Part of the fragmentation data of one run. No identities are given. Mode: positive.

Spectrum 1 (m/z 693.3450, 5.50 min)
pico 92.0542 intens. 8
pico 133.0889 intens. 11
pico 165.0550 intens. 7
pico 176.1102 intens. 8
pico 187.0444 intens. 9
pico 276.1178 intens. 10
pico 307.2162 intens. 8
pico 311.0771 intens. 7
pico 325.1254 intens. 7
pico 359.1018 intens. 12
pico 373.1487 intens. 8
pico 374.1266 intens. 8
pico 409.2526 intens. 7
pico 410.0864 intens. 10
pico 465.2080 intens. 17
pico 471.1642 intens. 10
pico 473.3160 intens. 7
pico 495.7048 intens. 9
pico 568.2938 intens. 10
pico 600.7011 intens. 9
pico 691.5056 intens. 7
pico 693.3510 intens. 100

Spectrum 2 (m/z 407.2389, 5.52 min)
pico 79.0526 intens. 76
pico 87.0826 intens. 50
pico 101.0576 intens. 57
pico 145.1188 intens. 50
pico 243.0709 intens. 71
pico 259.0995 intens. 57
pico 284.1270 intens. 93
pico 298.0804 intens. 52
pico 333.0016 intens. 52
pico 336.1174 intens. 40
pico 349.6638 intens. 71
pico 359.1502 intens. 43
pico 367.1096 intens. 62
pico 369.0410 intens. 55
pico 374.8924 intens. 45
pico 375.0646 intens. 64
pico 377.2459 intens. 48
pico 391.0886 intens. 50
pico 393.2663 intens. 48
pico 405.1040 intens. 48
pico 405.1294 intens. 74
pico 405.2242 intens. 100

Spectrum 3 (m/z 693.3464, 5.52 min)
pico 163.1075 intens. 8
pico 164.9509 intens. 10
pico 165.0576 intens. 10
pico 177.1459 intens. 7
pico 194.0361 intens. 9
pico 226.1061 intens. 7
pico 267.1738 intens. 7
pico 286.1676 intens. 12
pico 309.0851 intens. 10
pico 317.0685 intens. 9
pico 338.9077 intens. 8
pico 413.1484 intens. 9
pico 425.0930 intens. 9
pico 455.1283 intens. 27
pico 463.1480 intens. 9
pico 469.2002 intens. 19
pico 479.2273 intens. 8
pico 516.2491 intens. 9
pico 535.5827 intens. 9
pico 571.8117 intens. 7
pico 651.1640 intens. 7
pico 693.3447 intens. 100

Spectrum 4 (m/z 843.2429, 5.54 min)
pico 254.9713 intens. 7
pico 293.0096 intens. 5
pico 378.1269 intens. 5
pico 407.2387 intens. 38
pico 408.2283 intens. 9
pico 409.2544 intens. 8
pico 411.1066 intens. 13
pico 411.1549 intens. 6
pico 412.0960 intens. 5
pico 413.1055 intens. 8
pico 417.0462 intens. 6
pico 425.0832 intens. 38
pico 440.1024 intens. 12
pico 440.2621 intens. 8
pico 441.1186 intens. 10
pico 455.1286 intens. 100
pico 456.1322 intens. 25
pico 457.1524 intens. 14
pico 649.3698 intens. 6
pico 679.2578 intens. 7
pico 680.4193 intens. 5
pico 780.6716 intens. 6

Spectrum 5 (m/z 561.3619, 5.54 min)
pico 97.0972 intens. 5
pico 125.0985 intens. 6
pico 150.1299 intens. 5
pico 163.1077 intens. 7
pico 171.1096 intens. 5
pico 173.0780 intens. 8
pico 185.1284 intens. 5
pico 195.1277 intens. 6
pico 209.1147 intens. 6
pico 258.1390 intens. 6
pico 259.2049 intens. 5
pico 275.1905 intens. 5
pico 282.0871 intens. 5
pico 440.1110 intens. 6
pico 449.1550 intens. 8
pico 463.0918 intens. 5
pico 517.1896 intens. 11
pico 526.2551 intens. 5
pico 527.0660 intens. 5
pico 534.2343 intens. 6
pico 559.3349 intens. 17
pico 561.3588 intens. 100

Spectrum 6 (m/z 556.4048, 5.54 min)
pico 117.0889 intens. 43
pico 223.0597 intens. 26
pico 225.1347 intens. 26
pico 261.1019 intens. 20
pico 273.0232 intens. 17
pico 291.2168 intens. 22
pico 299.0661 intens. 25
pico 307.2115 intens. 19
pico 308.9595 intens. 19
pico 346.0333 intens. 20
pico 375.1062 intens. 17
pico 407.2948 intens. 21
pico 409.9809 intens. 28
pico 416.1624 intens. 21
pico 427.1123 intens. 25
pico 459.7354 intens. 21
pico 473.1276 intens. 17
pico 488.1106 intens. 17
pico 541.3471 intens. 22
pico 541.3858 intens. 17
pico 554.3176 intens. 20
pico 556.4012 intens. 100

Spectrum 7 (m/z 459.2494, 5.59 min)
pico 123.1182 intens. 9
pico 127.0137 intens. 11
pico 129.0514 intens. 8
pico 133.1010 intens. 17
pico 147.1060 intens. 11
pico 164.1604 intens. 13
pico 171.1131 intens. 13
pico 183.0372 intens. 10
pico 222.1277 intens. 8
pico 229.0799 intens. 8
pico 241.1855 intens. 8
pico 243.2098 intens. 8
pico 247.0734 intens. 9
pico 259.2141 intens. 8
pico 279.1512 intens. 12
pico 333.2379 intens. 100
pico 334.2432 intens. 20
pico 361.0974 intens. 9
pico 367.1772 intens. 9
pico 403.6548 intens. 8
pico 443.2561 intens. 8
pico 456.2885 intens. 8

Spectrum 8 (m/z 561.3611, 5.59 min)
pico 175.1113 intens. 10
pico 178.0501 intens. 8
pico 233.1690 intens. 11
pico 277.1030 intens. 9
pico 294.0155 intens. 9
pico 334.1771 intens. 11
pico 349.2627 intens. 9
pico 354.1603 intens. 9
pico 382.1639 intens. 8
pico 391.6574 intens. 10
pico 397.1607 intens. 12
pico 413.9911 intens. 11
pico 427.2646 intens. 9
pico 433.2073 intens. 9
pico 435.2631 intens. 8
pico 481.9373 intens. 9
pico 483.9749 intens. 15
pico 491.9730 intens. 9
pico 535.6859 intens. 10
pico 557.8608 intens. 11
pico 559.3308 intens. 11
pico 561.3660 intens. 100

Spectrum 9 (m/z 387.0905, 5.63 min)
pico 79.0538 intens. 17
pico 133.0819 intens. 20
pico 185.0309 intens. 22
pico 219.0517 intens. 29
pico 236.0038 intens. 20
pico 241.0450 intens. 24
pico 286.0865 intens. 21
pico 288.0558 intens. 30
pico 310.0833 intens. 18
pico 313.0742 intens. 71
pico 314.0729 intens. 28
pico 316.0456 intens. 18
pico 318.0298 intens. 18
pico 327.0824 intens. 18
pico 331.0816 intens. 100
pico 332.0791 intens. 35
pico 343.0803 intens. 39
pico 344.0825 intens. 23
pico 346.1010 intens. 24
pico 356.0894 intens. 58
pico 357.0225 intens. 18
pico 359.0729 intens. 34

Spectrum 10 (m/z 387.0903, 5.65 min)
pico 163.0042 intens. 17
pico 219.1295 intens. 24
pico 229.1479 intens. 24
pico 233.1292 intens. 18
pico 257.0717 intens. 22
pico 282.0347 intens. 23
pico 297.0237 intens. 26
pico 299.0869 intens. 28
pico 304.9816 intens. 20
pico 310.0793 intens. 21
pico 313.0657 intens. 42
pico 316.0799 intens. 18
pico 318.9358 intens. 20
pico 331.0728 intens. 100
pico 341.0570 intens. 35
pico 343.0687 intens. 31
pico 356.0881 intens. 35
pico 359.2938 intens. 30
pico 372.0434 intens. 19
pico 373.0966 intens. 18
pico 374.0918 intens. 21
pico 385.1647 intens. 26

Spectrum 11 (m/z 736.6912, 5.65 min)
pico 359.1129 intens. 10
pico 379.2444 intens. 55
pico 380.2490 intens. 14
pico 381.0921 intens. 100
pico 382.0958 intens. 18
pico 399.1040 intens. 3

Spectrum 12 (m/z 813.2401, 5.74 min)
pico 100.0738 intens. 8
pico 101.0216 intens. 7
pico 225.0417 intens. 7
pico 280.9104 intens. 8
pico 307.1932 intens. 7
pico 365.0608 intens. 31
pico 375.1164 intens. 8
pico 380.0888 intens. 16
pico 381.0818 intens. 13
pico 385.1629 intens. 8
pico 395.1107 intens. 100
pico 395.1973 intens. 7
pico 396.1121 intens. 52
pico 423.2461 intens. 10
pico 426.0914 intens. 8
pico 441.1096 intens. 26
pico 469.1879 intens. 7
pico 641.0297 intens. 8
pico 699.1266 intens. 7
pico 753.4223 intens. 8
pico 769.7528 intens. 9
pico 810.4390 intens. 8

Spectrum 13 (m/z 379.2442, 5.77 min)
pico 81.0691 intens. 8
pico 117.0901 intens. 9
pico 229.1040 intens. 10
pico 229.9425 intens. 6
pico 239.9674 intens. 6
pico 265.1086 intens. 10
pico 309.1557 intens. 5
pico 316.6564 intens. 11
pico 317.2141 intens. 6
pico 318.1444 intens. 6
pico 319.1051 intens. 6
pico 320.1729 intens. 11
pico 334.9957 intens. 7
pico 340.0195 intens. 7
pico 345.0817 intens. 9
pico 346.1821 intens. 7
pico 369.9714 intens. 6
pico 376.8511 intens. 8
pico 377.1091 intens. 12
pico 377.2240 intens. 7
pico 379.2450 intens. 100

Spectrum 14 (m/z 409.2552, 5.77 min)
pico 142.0878 intens. 6
pico 182.9102 intens. 4
pico 210.9273 intens. 4
pico 214.0861 intens. 6
pico 223.0618 intens. 4
pico 233.1267 intens. 6
pico 237.0394 intens. 5
pico 251.0815 intens. 11
pico 254.9639 intens. 6
pico 299.0340 intens. 6
pico 300.8708 intens. 4
pico 315.0419 intens. 5
pico 316.0362 intens. 5
pico 356.9403 intens. 5
pico 365.2654 intens. 3
pico 369.1599 intens. 4
pico 381.0473 intens. 3
pico 409.2586 intens. 100

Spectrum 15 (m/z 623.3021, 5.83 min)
pico 201.0784 intens. 4
pico 207.1030 intens. 4
pico 215.0412 intens. 5
pico 232.0715 intens. 4
pico 249.0137 intens. 4
pico 277.0889 intens. 4
pico 300.0963 intens. 5
pico 321.1408 intens. 4
pico 321.2082 intens. 11
pico 323.1444 intens. 69
pico 324.1485 intens. 17
pico 374.1953 intens. 4
pico 440.0074 intens. 5
pico 452.0203 intens. 4
pico 558.2958 intens. 3
pico 578.2122 intens. 5
pico 604.4427 intens. 8
pico 605.3409 intens. 4
pico 617.1140 intens. 4
pico 620.4288 intens. 10
pico 621.1016 intens. 4
pico 621.4170 intens. 100

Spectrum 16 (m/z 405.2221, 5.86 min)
pico 131.0694 intens. 6
pico 231.0619 intens. 7
pico 235.0536 intens. 6
pico 236.8692 intens. 8
pico 247.1749 intens. 6
pico 250.8590 intens. 6
pico 269.1734 intens. 8
pico 289.1007 intens. 6
pico 293.1309 intens. 7
pico 298.9142 intens. 6
pico 299.1112 intens. 19
pico 329.1181 intens. 6
pico 351.2438 intens. 12
pico 357.1960 intens. 6
pico 360.6916 intens. 8
pico 373.0938 intens. 17
pico 382.6649 intens. 9
pico 386.1819 intens. 9
pico 390.0746 intens. 7
pico 403.1380 intens. 28
pico 403.2258 intens. 9
pico 405.2262 intens. 100

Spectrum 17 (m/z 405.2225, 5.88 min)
pico 131.0007 intens. 10
pico 157.1161 intens. 8
pico 163.0162 intens. 10
pico 196.1422 intens. 11
pico 228.0128 intens. 9
pico 256.8438 intens. 8
pico 278.0604 intens. 7
pico 281.1009 intens. 7
pico 282.0303 intens. 10
pico 284.9879 intens. 9
pico 286.1089 intens. 10
pico 287.1599 intens. 7
pico 303.1482 intens. 9
pico 313.1584 intens. 11
pico 317.0241 intens. 8
pico 321.1446 intens. 10
pico 358.0623 intens. 7
pico 360.1353 intens. 7
pico 373.0943 intens. 23
pico 389.1898 intens. 12
pico 403.0916 intens. 7
pico 405.2246 intens. 100

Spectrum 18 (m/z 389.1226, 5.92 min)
pico 139.1187 intens. 7
pico 166.9139 intens. 7
pico 182.0505 intens. 7
pico 187.1532 intens. 9
pico 228.0422 intens. 8
pico 235.0406 intens. 7
pico 241.1946 intens. 8
pico 285.0866 intens. 7
pico 287.0750 intens. 7
pico 288.0385 intens. 6
pico 289.0504 intens. 6
pico 316.0564 intens. 7
pico 325.0718 intens. 7
pico 331.0719 intens. 27
pico 337.0121 intens. 6
pico 341.0678 intens. 8
pico 343.0826 intens. 7
pico 356.0848 intens. 24
pico 358.9977 intens. 6
pico 359.0750 intens. 23
pico 374.0978 intens. 18
pico 389.1264 intens. 100

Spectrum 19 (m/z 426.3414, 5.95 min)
pico 101.0591 intens. 11
pico 117.0874 intens. 23
pico 131.0730 intens. 17
pico 140.0702 intens. 13
pico 153.0161 intens. 13
pico 175.1341 intens. 32
pico 206.9683 intens. 10
pico 233.1717 intens. 10
pico 269.0651 intens. 10
pico 291.2056 intens. 12
pico 301.0645 intens. 21
pico 313.0641 intens. 12
pico 315.2342 intens. 12
pico 326.1452 intens. 11
pico 329.0614 intens. 41
pico 330.0710 intens. 91
pico 331.0729 intens. 25
pico 351.2691 intens. 10
pico 354.0695 intens. 11
pico 405.1323 intens. 15
pico 409.3155 intens. 100
pico 426.3469 intens. 43

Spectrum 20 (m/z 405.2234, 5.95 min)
pico 87.0440 intens. 5
pico 105.0341 intens. 7
pico 194.0502 intens. 4
pico 229.0438 intens. 5
pico 256.0818 intens. 4
pico 257.1321 intens. 4
pico 281.1270 intens. 4
pico 307.1158 intens. 4
pico 311.1853 intens. 5
pico 329.1385 intens. 5
pico 332.0586 intens. 6
pico 335.9534 intens. 4
pico 345.0872 intens. 5
pico 347.0743 intens. 5
pico 351.1682 intens. 5
pico 357.0555 intens. 7
pico 373.0905 intens. 18
pico 375.0850 intens. 14
pico 376.0696 intens. 4
pico 396.1788 intens. 4
pico 403.1445 intens. 15
pico 405.2235 intens. 100

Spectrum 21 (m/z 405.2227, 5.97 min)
pico 141.0869 intens. 3
pico 187.0508 intens. 3
pico 273.0758 intens. 3
pico 285.0727 intens. 3
pico 289.0338 intens. 5
pico 300.0924 intens. 3
pico 317.0253 intens. 6
pico 318.0243 intens. 3
pico 329.0247 intens. 3
pico 332.0485 intens. 16
pico 347.0751 intens. 21
pico 348.0703 intens. 4
pico 357.0614 intens. 14
pico 358.0544 intens. 4
pico 373.0876 intens. 6
pico 374.8062 intens. 3
pico 375.0693 intens. 13
pico 376.0717 intens. 6
pico 377.0561 intens. 3
pico 389.0821 intens. 3
pico 403.1341 intens. 11
pico 405.2211 intens. 100

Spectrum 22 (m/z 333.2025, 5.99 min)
pico 79.0538 intens. 3
pico 115.0705 intens. 2
pico 124.9874 intens. 4
pico 125.1112 intens. 6
pico 149.0622 intens. 4
pico 150.0531 intens. 4
pico 191.0645 intens. 4
pico 209.1028 intens. 4
pico 215.1107 intens. 4
pico 239.1277 intens. 2
pico 276.9855 intens. 3
pico 315.1882 intens. 4
pico 331.1150 intens. 3
pico 331.3362 intens. 4
pico 333.2009 intens. 100

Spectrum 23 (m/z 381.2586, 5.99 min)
pico 105.0326 intens. 6
pico 108.0806 intens. 4
pico 135.0788 intens. 5
pico 159.1355 intens. 5
pico 203.1113 intens. 5
pico 228.9937 intens. 6
pico 234.0327 intens. 5
pico 256.0100 intens. 4
pico 271.0996 intens. 9
pico 299.0556 intens. 6
pico 310.0804 intens. 11
pico 323.1544 intens. 7
pico 346.1432 intens. 3
pico 349.6628 intens. 10
pico 351.1909 intens. 6
pico 365.2289 intens. 6
pico 377.2079 intens. 9
pico 379.0937 intens. 4
pico 379.2394 intens. 19
pico 379.3014 intens. 8
pico 381.2600 intens. 100

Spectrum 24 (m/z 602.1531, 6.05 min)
pico 125.0937 intens. 5
pico 156.0771 intens. 5
pico 197.0112 intens. 5
pico 227.1223 intens. 5
pico 312.0980 intens. 5
pico 341.0755 intens. 4
pico 359.0728 intens. 16
pico 387.0319 intens. 7
pico 389.0011 intens. 5
pico 389.0746 intens. 14
pico 389.1207 intens. 100
pico 390.1233 intens. 17
pico 391.1252 intens. 5
pico 406.2072 intens. 5
pico 431.1327 intens. 5
pico 451.0483 intens. 7
pico 463.0854 intens. 9
pico 469.0386 intens. 5
pico 481.0846 intens. 5
pico 481.1062 intens. 6
pico 495.2938 intens. 5
pico 561.1444 intens. 5

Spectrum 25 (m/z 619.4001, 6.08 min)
pico 113.1323 intens. 6
pico 127.0318 intens. 5
pico 165.0651 intens. 4
pico 178.0714 intens. 6
pico 225.1226 intens. 4
pico 266.1674 intens. 5
pico 269.1706 intens. 9
pico 285.0758 intens. 5
pico 373.4315 intens. 5
pico 390.9536 intens. 5
pico 395.1384 intens. 5
pico 418.8965 intens. 4
pico 461.0459 intens. 4
pico 461.2846 intens. 4
pico 472.9318 intens. 5
pico 515.1454 intens. 5
pico 528.3398 intens. 5
pico 594.1024 intens. 5
pico 604.4123 intens. 7
pico 615.4459 intens. 5
pico 617.3768 intens. 6
pico 619.4023 intens. 100

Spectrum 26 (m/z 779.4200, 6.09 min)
pico 132.9927 intens. 9
pico 194.1270 intens. 6
pico 209.1029 intens. 7
pico 333.2085 intens. 7
pico 343.1149 intens. 6
pico 391.2499 intens. 7
pico 395.1317 intens. 7
pico 420.1671 intens. 5
pico 422.2615 intens. 7
pico 442.1372 intens. 5
pico 467.1387 intens. 7
pico 469.1635 intens. 6
pico 469.1996 intens. 18
pico 471.2199 intens. 6
pico 544.9439 intens. 6
pico 551.2524 intens. 7
pico 551.2931 intens. 14
pico 561.0222 intens. 6
pico 775.3853 intens. 7
pico 777.1752 intens. 8
pico 777.3977 intens. 19
pico 779.4180 intens. 100

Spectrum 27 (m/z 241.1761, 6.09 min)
pico 81.0314 intens. 100
pico 81.0694 intens. 10
pico 82.0267 intens. 6
pico 121.1189 intens. 10
pico 139.0707 intens. 32
pico 141.0357 intens. 3
pico 142.0578 intens. 12
pico 153.0862 intens. 35
pico 168.1142 intens. 7
pico 169.0166 intens. 6
pico 171.1276 intens. 8
pico 182.9928 intens. 9
pico 183.1325 intens. 21
pico 184.1333 intens. 6
pico 215.0257 intens. 7
pico 217.0285 intens. 8
pico 241.1737 intens. 5

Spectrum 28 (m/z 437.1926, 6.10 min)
pico 95.0838 intens. 4
pico 97.0278 intens. 1
pico 111.1159 intens. 6
pico 112.1154 intens. 2
pico 113.0958 intens. 3
pico 120.0813 intens. 2
pico 127.1121 intens. 11
pico 129.1247 intens. 2
pico 143.1402 intens. 2
pico 149.0679 intens. 3
pico 188.0507 intens. 2
pico 201.1776 intens. 2
pico 219.1960 intens. 2
pico 220.9325 intens. 2
pico 255.0728 intens. 2
pico 267.1471 intens. 1
pico 289.0526 intens. 2
pico 299.0636 intens. 3
pico 304.0763 intens. 2
pico 343.1087 intens. 2
pico 377.1834 intens. 3
pico 437.1919 intens. 100

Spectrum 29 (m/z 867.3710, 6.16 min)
pico 171.1028 intens. 3
pico 205.0184 intens. 3
pico 240.1076 intens. 3
pico 322.9531 intens. 3
pico 331.1143 intens. 3
pico 347.2557 intens. 3
pico 360.0715 intens. 3
pico 394.9737 intens. 3
pico 415.2703 intens. 3
pico 437.9767 intens. 2
pico 451.2458 intens. 2
pico 453.0726 intens. 3
pico 453.1656 intens. 100
pico 453.2939 intens. 3
pico 454.1654 intens. 34
pico 455.1671 intens. 13
pico 456.1680 intens. 2
pico 543.3789 intens. 3
pico 564.1271 intens. 3
pico 626.2955 intens. 2
pico 652.8295 intens. 3
pico 705.4113 intens. 7

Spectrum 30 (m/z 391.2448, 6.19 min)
pico 122.1038 intens. 4
pico 163.1034 intens. 4
pico 197.0114 intens. 4
pico 206.1237 intens. 4
pico 215.0150 intens. 4
pico 220.0283 intens. 4
pico 227.0544 intens. 5
pico 269.1760 intens. 4
pico 304.9910 intens. 4
pico 308.9899 intens. 4
pico 312.0654 intens. 5
pico 313.0627 intens. 4
pico 321.0586 intens. 5
pico 331.0838 intens. 12
pico 341.0574 intens. 5
pico 343.0796 intens. 5
pico 356.0905 intens. 15
pico 359.0764 intens. 38
pico 360.0833 intens. 11
pico 374.1014 intens. 9
pico 389.1211 intens. 88
pico 391.2399 intens. 100

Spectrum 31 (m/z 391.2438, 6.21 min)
pico 163.0677 intens. 4
pico 165.0413 intens. 4
pico 181.0104 intens. 5
pico 197.0005 intens. 4
pico 204.1329 intens. 6
pico 242.1885 intens. 4
pico 265.0529 intens. 5
pico 285.0564 intens. 5
pico 308.9849 intens. 4
pico 314.9071 intens. 5
pico 328.0796 intens. 4
pico 331.0782 intens. 13
pico 341.0648 intens. 11
pico 355.1013 intens. 11
pico 356.0847 intens. 10
pico 359.0783 intens. 26
pico 359.9213 intens. 4
pico 360.1078 intens. 4
pico 373.0680 intens. 4
pico 381.1850 intens. 6
pico 389.1218 intens. 54
pico 391.2448 intens. 100

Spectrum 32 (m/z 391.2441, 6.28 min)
pico 167.0304 intens. 3
pico 196.9464 intens. 3
pico 240.0358 intens. 3
pico 250.9677 intens. 3
pico 278.0917 intens. 3
pico 285.0692 intens. 4
pico 316.0766 intens. 4
pico 327.0816 intens. 3
pico 331.0844 intens. 7
pico 339.1172 intens. 3
pico 341.0672 intens. 3
pico 352.0574 intens. 3
pico 356.0838 intens. 4
pico 359.0783 intens. 11
pico 368.1585 intens. 4
pico 374.0954 intens. 8
pico 376.0988 intens. 3
pico 382.1548 intens. 3
pico 388.6955 intens. 3
pico 389.1213 intens. 55
pico 389.2137 intens. 3
pico 391.2418 intens. 100

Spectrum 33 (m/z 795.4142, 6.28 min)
pico 131.0670 intens. 11
pico 174.9832 intens. 12
pico 301.0763 intens. 13
pico 355.1239 intens. 12
pico 384.2643 intens. 14
pico 408.0921 intens. 11
pico 409.1863 intens. 18
pico 424.2740 intens. 13
pico 437.1935 intens. 18
pico 456.7838 intens. 11
pico 524.1079 intens. 11
pico 525.2226 intens. 12
pico 541.2261 intens. 12
pico 552.2819 intens. 12
pico 576.3503 intens. 11
pico 643.2963 intens. 13
pico 667.3262 intens. 26
pico 708.4365 intens. 13
pico 711.3503 intens. 12
pico 791.3898 intens. 16
pico 792.4298 intens. 20
pico 795.4138 intens. 100

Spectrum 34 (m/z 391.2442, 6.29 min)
pico 149.0296 intens. 3
pico 188.0329 intens. 3
pico 227.0484 intens. 2
pico 231.0789 intens. 3
pico 241.0402 intens. 3
pico 244.1073 intens. 4
pico 249.1962 intens. 3
pico 313.0672 intens. 3
pico 326.1408 intens. 3
pico 328.0785 intens. 4
pico 329.0605 intens. 4
pico 331.0807 intens. 7
pico 341.0657 intens. 8
pico 342.9713 intens. 3
pico 349.8586 intens. 3
pico 356.0904 intens. 4
pico 359.0767 intens. 5
pico 361.0935 intens. 4
pico 374.0844 intens. 3
pico 383.2461 intens. 3
pico 389.1213 intens. 53
pico 391.2440 intens. 100

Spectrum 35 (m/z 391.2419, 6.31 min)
pico 89.0644 intens. 5
pico 155.0858 intens. 4
pico 165.0505 intens. 4
pico 207.0365 intens. 3
pico 220.1014 intens. 6
pico 247.1203 intens. 3
pico 272.8709 intens. 5
pico 308.3634 intens. 4
pico 311.0421 intens. 4
pico 313.0762 intens. 5
pico 331.0858 intens. 6
pico 341.0431 intens. 4
pico 341.0652 intens. 4
pico 356.0794 intens. 5
pico 356.1211 intens. 4
pico 359.0934 intens. 5
pico 373.2375 intens. 4
pico 375.1579 intens. 4
pico 376.1247 intens. 5
pico 389.1191 intens. 39
pico 389.2268 intens. 5
pico 391.2452 intens. 100

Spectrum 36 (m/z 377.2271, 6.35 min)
pico 158.9643 intens. 11
pico 229.0179 intens. 5
pico 229.1200 intens. 6
pico 254.9839 intens. 8
pico 257.0290 intens. 12
pico 273.0152 intens. 6
pico 276.8780 intens. 5
pico 289.0337 intens. 6
pico 317.0328 intens. 9
pico 317.0648 intens. 8
pico 327.0443 intens. 3
pico 328.9516 intens. 3
pico 330.9202 intens. 7
pico 345.0560 intens. 8
pico 346.2615 intens. 5
pico 347.6776 intens. 4
pico 375.1074 intens. 19
pico 377.2259 intens. 100

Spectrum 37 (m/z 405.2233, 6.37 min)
pico 133.0845 intens. 9
pico 156.0114 intens. 9
pico 169.0332 intens. 9
pico 211.0925 intens. 14
pico 220.9414 intens. 7
pico 236.0457 intens. 9
pico 243.0524 intens. 8
pico 281.0571 intens. 7
pico 289.0890 intens. 6
pico 313.0703 intens. 7
pico 321.1703 intens. 10
pico 327.0825 intens. 5
pico 345.0901 intens. 10
pico 357.1184 intens. 6
pico 360.9229 intens. 6
pico 373.1095 intens. 8
pico 387.2312 intens. 6
pico 388.1989 intens. 5
pico 397.6908 intens. 12
pico 403.1387 intens. 11
pico 405.2255 intens. 100

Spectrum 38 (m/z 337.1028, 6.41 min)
pico 83.0826 intens. 24
pico 111.0789 intens. 26
pico 133.0647 intens. 43
pico 135.1188 intens. 28
pico 145.0523 intens. 17
pico 151.0060 intens. 20
pico 187.0333 intens. 12
pico 210.0807 intens. 15
pico 213.0102 intens. 28
pico 227.0647 intens. 28
pico 232.0785 intens. 24
pico 259.2000 intens. 16
pico 262.9980 intens. 20
pico 268.9965 intens. 27
pico 280.9783 intens. 11
pico 335.2177 intens. 100

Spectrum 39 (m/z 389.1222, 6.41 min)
pico 96.0879 intens. 10
pico 132.9260 intens. 9
pico 167.0465 intens. 11
pico 185.1327 intens. 9
pico 189.0444 intens. 12
pico 250.1106 intens. 7
pico 255.1330 intens. 9
pico 288.0212 intens. 9
pico 298.0511 intens. 10
pico 312.0574 intens. 8
pico 315.0712 intens. 10
pico 337.1551 intens. 8
pico 341.0748 intens. 15
pico 343.0644 intens. 10
pico 355.0683 intens. 15
pico 356.0930 intens. 9
pico 359.0867 intens. 11
pico 361.0771 intens. 11
pico 373.0815 intens. 9
pico 373.2759 intens. 7
pico 374.1010 intens. 8
pico 389.1271 intens. 100

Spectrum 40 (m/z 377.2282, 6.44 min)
pico 137.0227 intens. 8
pico 149.0557 intens. 5
pico 228.9009 intens. 8
pico 242.1569 intens. 11
pico 283.2033 intens. 5
pico 318.0669 intens. 7
pico 343.0635 intens. 10
pico 344.2757 intens. 12
pico 357.2778 intens. 7
pico 358.2737 intens. 14
pico 375.0952 intens. 17
pico 377.2288 intens. 100

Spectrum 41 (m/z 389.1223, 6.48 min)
pico 169.0387 intens. 10
pico 177.0515 intens. 7
pico 190.0030 intens. 6
pico 197.1329 intens. 6
pico 217.9607 intens. 10
pico 232.0664 intens. 7
pico 255.0430 intens. 6
pico 257.0934 intens. 6
pico 295.1801 intens. 8
pico 312.9485 intens. 6
pico 314.0724 intens. 7
pico 331.0862 intens. 12
pico 332.0824 intens. 8
pico 341.0601 intens. 18
pico 343.8420 intens. 6
pico 353.1698 intens. 14
pico 356.0898 intens. 19
pico 358.0942 intens. 8
pico 366.1717 intens. 7
pico 371.2239 intens. 7
pico 387.2691 intens. 25
pico 389.1199 intens. 100

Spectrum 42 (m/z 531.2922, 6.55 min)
pico 144.9898 intens. 7
pico 145.1215 intens. 17
pico 147.0771 intens. 9
pico 148.9716 intens. 7
pico 171.1163 intens. 14
pico 189.1442 intens. 11
pico 230.1508 intens. 12
pico 230.9386 intens. 7
pico 234.9521 intens. 9
pico 268.1598 intens. 9
pico 273.1017 intens. 10
pico 297.1710 intens. 9
pico 337.9677 intens. 9
pico 342.1384 intens. 8
pico 357.8423 intens. 10
pico 378.9998 intens. 7
pico 418.9006 intens. 8
pico 448.2677 intens. 7
pico 453.7070 intens. 8
pico 459.9750 intens. 9
pico 515.3651 intens. 8
pico 531.2912 intens. 100

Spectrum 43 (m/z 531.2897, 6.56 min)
pico 121.0659 intens. 5
pico 165.0941 intens. 8
pico 171.1162 intens. 5
pico 181.0381 intens. 5
pico 204.1650 intens. 7
pico 205.1329 intens. 5
pico 217.1050 intens. 5
pico 247.1308 intens. 11
pico 249.1293 intens. 7
pico 251.1252 intens. 11
pico 303.1630 intens. 5
pico 311.1143 intens. 6
pico 322.7344 intens. 5
pico 323.1453 intens. 5
pico 357.1595 intens. 5
pico 358.0486 intens. 5
pico 435.5244 intens. 7
pico 515.3521 intens. 11
pico 525.3010 intens. 5
pico 528.4227 intens. 5
pico 529.2510 intens. 10
pico 531.2886 intens. 100

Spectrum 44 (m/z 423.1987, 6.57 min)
pico 90.9772 intens. 14
pico 150.8917 intens. 7
pico 151.1017 intens. 8
pico 164.0748 intens. 9
pico 231.1343 intens. 7
pico 231.2062 intens. 8
pico 266.9949 intens. 6
pico 322.9585 intens. 8
pico 328.9578 intens. 6
pico 347.1543 intens. 11
pico 353.1216 intens. 6
pico 354.0507 intens. 10
pico 381.0954 intens. 7
pico 389.1859 intens. 8
pico 389.2762 intens. 10
pico 390.0859 intens. 4
pico 399.9284 intens. 6
pico 405.2790 intens. 13
pico 421.2666 intens. 7
pico 423.1970 intens. 100

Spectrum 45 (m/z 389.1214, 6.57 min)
pico 89.0442 intens. 10
pico 89.0591 intens. 9
pico 138.1355 intens. 11
pico 177.0559 intens. 11
pico 203.0541 intens. 16
pico 211.0626 intens. 9
pico 243.0170 intens. 12
pico 248.3057 intens. 10
pico 250.9409 intens. 8
pico 281.1209 intens. 9
pico 283.0943 intens. 8
pico 295.0691 intens. 8
pico 302.8846 intens. 9
pico 312.8955 intens. 8
pico 313.0655 intens. 15
pico 331.0806 intens. 10
pico 332.0799 intens. 9
pico 369.0614 intens. 8
pico 371.0585 intens. 9
pico 374.0934 intens. 10
pico 375.0830 intens. 9
pico 389.1234 intens. 100

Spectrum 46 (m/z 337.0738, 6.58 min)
pico 97.0642 intens. 4
pico 128.1055 intens. 3
pico 149.0938 intens. 3
pico 186.0265 intens. 3
pico 187.0760 intens. 3
pico 195.0361 intens. 4
pico 223.0630 intens. 6
pico 227.0048 intens. 3
pico 229.0131 intens. 3
pico 230.0064 intens. 3
pico 235.9930 intens. 4
pico 239.1001 intens. 3
pico 262.9949 intens. 4
pico 284.0499 intens. 2
pico 299.0385 intens. 2
pico 300.9881 intens. 2
pico 302.0735 intens. 3
pico 315.0598 intens. 3
pico 319.2232 intens. 4
pico 335.0648 intens. 3
pico 335.1204 intens. 3
pico 337.0737 intens. 100

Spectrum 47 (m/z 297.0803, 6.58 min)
pico 179.0104 intens. 7
pico 198.9748 intens. 6
pico 207.0338 intens. 6
pico 212.9294 intens. 6
pico 223.0228 intens. 14
pico 225.0421 intens. 49
pico 226.0388 intens. 6
pico 227.0235 intens. 14
pico 229.0016 intens. 10
pico 250.9742 intens. 6
pico 250.9981 intens. 6
pico 265.0187 intens. 20
pico 266.9975 intens. 55
pico 267.9955 intens. 21
pico 269.0017 intens. 9
pico 281.0524 intens. 20
pico 282.0485 intens. 12
pico 283.0287 intens. 100
pico 284.0274 intens. 17
pico 285.0238 intens. 18
pico 294.9664 intens. 7
pico 297.0793 intens. 8

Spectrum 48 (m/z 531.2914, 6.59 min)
pico 87.0827 intens. 5
pico 161.1320 intens. 6
pico 177.1114 intens. 5
pico 247.1325 intens. 9
pico 251.1227 intens. 9
pico 263.2126 intens. 5
pico 285.1620 intens. 10
pico 307.1469 intens. 7
pico 311.1644 intens. 7
pico 337.0798 intens. 7
pico 355.0103 intens. 5
pico 358.0034 intens. 6
pico 375.7755 intens. 7
pico 393.0148 intens. 5
pico 420.2016 intens. 7
pico 446.0197 intens. 6
pico 462.5309 intens. 7
pico 480.2789 intens. 7
pico 515.3542 intens. 7
pico 516.3546 intens. 7
pico 529.2836 intens. 5
pico 531.2907 intens. 100

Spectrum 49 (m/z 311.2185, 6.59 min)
pico 94.0366 intens. 19
pico 109.1007 intens. 18
pico 162.9652 intens. 9
pico 175.1128 intens. 14
pico 182.0843 intens. 11
pico 191.0175 intens. 9
pico 195.1329 intens. 10
pico 207.0311 intens. 36
pico 209.0091 intens. 9
pico 212.1017 intens. 27
pico 223.0629 intens. 47
pico 223.1290 intens. 11
pico 225.0414 intens. 100
pico 227.0288 intens. 38
pico 241.0230 intens. 12
pico 248.9995 intens. 9
pico 267.0009 intens. 21
pico 283.0279 intens. 13
pico 293.1887 intens. 9
pico 295.2320 intens. 11
pico 299.0523 intens. 14
pico 309.1155 intens. 11

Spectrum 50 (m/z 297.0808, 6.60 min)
pico 91.0580 intens. 4
pico 191.0019 intens. 3
pico 209.0091 intens. 14
pico 223.0289 intens. 6
pico 223.0708 intens. 3
pico 225.0384 intens. 32
pico 227.0282 intens. 3
pico 228.9982 intens. 4
pico 230.0092 intens. 4
pico 248.9860 intens. 7
pico 257.0562 intens. 3
pico 265.0172 intens. 18
pico 266.0181 intens. 5
pico 266.9962 intens. 62
pico 267.9959 intens. 9
pico 268.9961 intens. 9
pico 281.0498 intens. 36
pico 282.0509 intens. 7
pico 283.0284 intens. 100
pico 284.0289 intens. 23
pico 285.0227 intens. 10
pico 297.0797 intens. 6

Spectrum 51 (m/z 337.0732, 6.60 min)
pico 142.9629 intens. 2
pico 170.9810 intens. 2
pico 179.0186 intens. 2
pico 187.0278 intens. 2
pico 188.0286 intens. 2
pico 195.0319 intens. 2
pico 197.0272 intens. 3
pico 225.0368 intens. 3
pico 226.0011 intens. 2
pico 226.0637 intens. 2
pico 229.0341 intens. 3
pico 241.0228 intens. 2
pico 243.0092 intens. 2
pico 267.0615 intens. 1
pico 272.2113 intens. 2
pico 275.1360 intens. 1
pico 278.1759 intens. 2
pico 299.0565 intens. 5
pico 319.1730 intens. 2
pico 322.9829 intens. 2
pico 335.0300 intens. 1
pico 337.0737 intens. 100

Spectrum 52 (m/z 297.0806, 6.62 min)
pico 75.0263 intens. 9
pico 195.0019 intens. 13
pico 207.0371 intens. 7
pico 209.0126 intens. 23
pico 210.0100 intens. 11
pico 210.9910 intens. 7
pico 223.0240 intens. 9
pico 225.0402 intens. 99
pico 227.0188 intens. 18
pico 228.0080 intens. 8
pico 232.9360 intens. 7
pico 266.1416 intens. 10
pico 266.9987 intens. 77
pico 268.0014 intens. 14
pico 269.0052 intens. 12
pico 277.2178 intens. 7
pico 281.0520 intens. 45
pico 282.0498 intens. 16
pico 283.0280 intens. 100
pico 284.0311 intens. 29
pico 285.0273 intens. 12
pico 291.8040 intens. 7

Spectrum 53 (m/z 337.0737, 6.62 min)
pico 75.0266 intens. 4
pico 109.0620 intens. 2
pico 151.0703 intens. 4
pico 172.9506 intens. 4
pico 183.1068 intens. 3
pico 192.9933 intens. 4
pico 209.0108 intens. 5
pico 209.1234 intens. 3
pico 219.1360 intens. 2
pico 224.0589 intens. 2
pico 227.0391 intens. 7
pico 228.0240 intens. 3
pico 244.0042 intens. 3
pico 250.0604 intens. 2
pico 261.2171 intens. 3
pico 264.9686 intens. 3
pico 273.1902 intens. 5
pico 291.2365 intens. 2
pico 293.2005 intens. 3
pico 300.0587 intens. 2
pico 316.0446 intens. 3
pico 337.0716 intens. 100

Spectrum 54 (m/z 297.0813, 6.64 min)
pico 84.9572 intens. 13
pico 109.1017 intens. 10
pico 148.0851 intens. 18
pico 149.0373 intens. 11
pico 170.9962 intens. 13
pico 174.0320 intens. 14
pico 190.9709 intens. 13
pico 192.9969 intens. 12
pico 196.9972 intens. 10
pico 209.0103 intens. 10
pico 225.0387 intens. 32
pico 227.0126 intens. 14
pico 238.0038 intens. 12
pico 247.0165 intens. 13
pico 250.9451 intens. 12
pico 265.0186 intens. 12
pico 266.9973 intens. 33
pico 267.0458 intens. 10
pico 281.0583 intens. 14
pico 281.2565 intens. 15
pico 283.0274 intens. 100
pico 286.8601 intens. 16

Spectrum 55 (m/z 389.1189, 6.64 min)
pico 93.0625 intens. 13
pico 103.0400 intens. 10
pico 130.9807 intens. 11
pico 177.0924 intens. 11
pico 215.0661 intens. 12
pico 267.0780 intens. 10
pico 285.0820 intens. 28
pico 287.7986 intens. 11
pico 289.0517 intens. 11
pico 295.0232 intens. 14
pico 306.9955 intens. 11
pico 313.0800 intens. 15
pico 326.0723 intens. 10
pico 331.0706 intens. 20
pico 341.1464 intens. 13
pico 343.1810 intens. 13
pico 356.0888 intens. 13
pico 365.7348 intens. 10
pico 381.1997 intens. 26
pico 381.6871 intens. 22
pico 387.2733 intens. 23
pico 389.1211 intens. 100

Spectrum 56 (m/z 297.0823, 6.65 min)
pico 111.1224 intens. 85
pico 151.0621 intens. 29
pico 162.9903 intens. 38
pico 167.0518 intens. 36
pico 194.0628 intens. 27
pico 213.9786 intens. 35
pico 222.0021 intens. 30
pico 225.0476 intens. 52
pico 248.9841 intens. 24
pico 250.9426 intens. 26
pico 264.2569 intens. 33
pico 266.9999 intens. 24
pico 277.1973 intens. 24
pico 281.0473 intens. 73
pico 283.0349 intens. 100
pico 283.9729 intens. 20
pico 289.9396 intens. 53

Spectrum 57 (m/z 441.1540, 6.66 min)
pico 84.0437 intens. 11
pico 97.0962 intens. 15
pico 133.0866 intens. 14
pico 155.0771 intens. 10
pico 205.9952 intens. 11
pico 222.1185 intens. 13
pico 225.0412 intens. 11
pico 233.1814 intens. 12
pico 236.9058 intens. 12
pico 261.0120 intens. 11
pico 327.0565 intens. 15
pico 329.0582 intens. 10
pico 343.0802 intens. 96
pico 344.0879 intens. 100
pico 345.0834 intens. 10
pico 345.8303 intens. 16
pico 395.1811 intens. 10
pico 409.7395 intens. 11
pico 410.0986 intens. 12
pico 418.1613 intens. 12
pico 425.6671 intens. 16
pico 439.1259 intens. 14

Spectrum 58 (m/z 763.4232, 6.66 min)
pico 133.1019 intens. 8
pico 165.0920 intens. 9
pico 213.1387 intens. 8
pico 353.0643 intens. 8
pico 367.3043 intens. 8
pico 371.1044 intens. 10
pico 469.2707 intens. 8
pico 475.1084 intens. 10
pico 493.1793 intens. 10
pico 503.1337 intens. 8
pico 521.1791 intens. 31
pico 522.1837 intens. 11
pico 535.2842 intens. 19
pico 536.0967 intens. 8
pico 583.2780 intens. 10
pico 680.9958 intens. 8
pico 703.1559 intens. 10
pico 743.2144 intens. 13
pico 743.2595 intens. 10
pico 760.4383 intens. 13
pico 761.2447 intens. 19
pico 763.4219 intens. 100

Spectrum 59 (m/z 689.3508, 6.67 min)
pico 85.0253 intens. 4
pico 122.0658 intens. 4
pico 281.1877 intens. 5
pico 324.1120 intens. 4
pico 325.1248 intens. 5
pico 345.0635 intens. 4
pico 354.0627 intens. 6
pico 394.2549 intens. 4
pico 404.9357 intens. 4
pico 409.1723 intens. 4
pico 442.2437 intens. 5
pico 442.5111 intens. 4
pico 465.2100 intens. 11
pico 466.2229 intens. 9
pico 467.1032 intens. 5
pico 533.5090 intens. 5
pico 568.8892 intens. 4
pico 584.1642 intens. 5
pico 603.2102 intens. 4
pico 628.0039 intens. 4
pico 673.5209 intens. 5
pico 689.3514 intens. 100

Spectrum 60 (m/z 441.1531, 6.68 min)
pico 89.0611 intens. 18
pico 97.0648 intens. 7
pico 140.0652 intens. 13
pico 164.0807 intens. 16
pico 187.0273 intens. 8
pico 210.8952 intens. 7
pico 225.9910 intens. 8
pico 262.9465 intens. 8
pico 308.6784 intens. 8
pico 314.0417 intens. 9
pico 315.0775 intens. 13
pico 327.0780 intens. 8
pico 328.9385 intens. 9
pico 330.0702 intens. 22
pico 335.9841 intens. 9
pico 343.0767 intens. 87
pico 344.0891 intens. 100
pico 359.1192 intens. 9
pico 371.0475 intens. 11
pico 394.9586 intens. 10
pico 402.1639 intens. 12
pico 441.1530 intens. 30

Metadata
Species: Citrus sinensis
MS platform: maXis 4G
This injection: extract: ethanol (100%); material: leaf
Study: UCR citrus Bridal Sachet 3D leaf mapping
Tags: citrus, orange, HLB, greening, leaf
